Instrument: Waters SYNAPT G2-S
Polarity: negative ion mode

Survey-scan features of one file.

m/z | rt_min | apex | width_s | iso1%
618.787 | 13.84 | 4.2e2 | 36 | -
495.741 | 13.84 | 4.1e2 | 23 | -
660.717 | 13.84 | 3.8e2 | 25 | -
185.885 | 13.84 | 3.6e2 | 36 | -
456.791 | 13.84 | 3.6e2 | 40 | -
463.770 | 13.84 | 3.5e2 | 40 | -
329.839 | 13.84 | 3.3e2 | 41 | -
576.755 | 13.84 | 2.9e2 | 43 | -
162.934 | 13.84 | 2.8e2 | 44 | -
330.878 | 13.84 | 2.7e2 | 28 | -
426.800 | 13.84 | 2.6e2 | 28 | -
413.832 | 13.84 | 2.3e2 | 43 | -
699.704 | 13.84 | 2.3e2 | 20 | -
346.802 | 13.84 | 2.2e2 | 40 | -
197.902 | 13.84 | 2.2e2 | 51 | -
542.781 | 13.84 | 2.2e2 | 25 | -
488.829 | 13.90 | 1.0e3 | 36 | 40
240.904 | 13.90 | 9.6e2 | 56 | -
428.794 | 13.90 | 7.5e2 | 28 | -
556.816 | 13.90 | 5.3e2 | 28 | -
263.103 | 13.90 | 4.6e2 | 36 | -
595.699 | 13.90 | 4.5e2 | 25 | -
443.830 | 13.90 | 4.4e2 | 51 | -
285.909 | 13.90 | 3.7e2 | 52 | -
190.875 | 13.90 | 3.6e2 | 20 | -
265.829 | 13.90 | 3.3e2 | 15 | -
152.924 | 13.90 | 3.2e2 | 40 | -
407.817 | 13.90 | 3.2e2 | 44 | -
673.747 | 13.90 | 3.2e2 | 20 | -
650.762 | 13.90 | 2.6e2 | 35 | -
260.863 | 13.90 | 1.8e2 | 40 | -
395.861 | 13.90 | 1.6e2 | 28 | -
193.918 | 13.98 | 3.8e2 | 25 | -
303.913 | 13.98 | 2.8e2 | 36 | -
496.782 | 13.98 | 2.7e2 | 35 | -
149.928 | 13.98 | 2.2e2 | 48 | -
414.825 | 13.98 | 1.7e2 | 20 | -
307.890 | 14.04 | 5.0e2 | 48 | -
478.772 | 14.04 | 3.7e2 | 33 | -
273.890 | 14.04 | 3.3e2 | 36 | -
346.838 | 14.04 | 3.2e2 | 20 | -
601.822 | 14.04 | 2.9e2 | 35 | -
376.880 | 14.04 | 1.9e2 | 48 | -
533.833 | 14.12 | 4.0e2 | 33 | -
497.817 | 14.12 | 3.4e2 | 16 | -
272.878 | 14.12 | 3.1e2 | 40 | -
303.846 | 14.12 | 1.7e2 | 28 | -
226.967 | 14.12 | 1.6e2 | 16 | -
475.801 | 14.12 | 1.2e2 | 28 | -
421.813 | 14.17 | 2.1e2 | 44 | -
357.867 | 14.25 | 2.5e2 | 39 | -
409.845 | 14.25 | 2.0e2 | 20 | -
349.854 | 14.25 | 1.8e2 | 56 | -
449.820 | 14.25 | 1.6e2 | 36 | -
311.832 | 14.25 | 1.5e2 | 31 | -
559.789 | 14.31 | 2.7e2 | 31 | -
118.966 | 14.31 | 2.7e2 | 28 | -
385.868 | 14.31 | 2.3e2 | 24 | -
309.869 | 14.31 | 2.2e2 | 28 | -
435.849 | 14.31 | 1.7e2 | 41 | -
248.907 | 14.37 | 3.4e2 | 36 | -
331.842 | 14.37 | 1.9e2 | 48 | -
265.828 | 14.44 | 2.1e2 | 21 | -
529.788 | 14.44 | 1.8e2 | 52 | -
316.886 | 14.44 | 1.8e2 | 23 | -
565.811 | 14.58 | 1.5e2 | 41 | -
663.799 | 14.58 | 1.1e2 | 16 | -
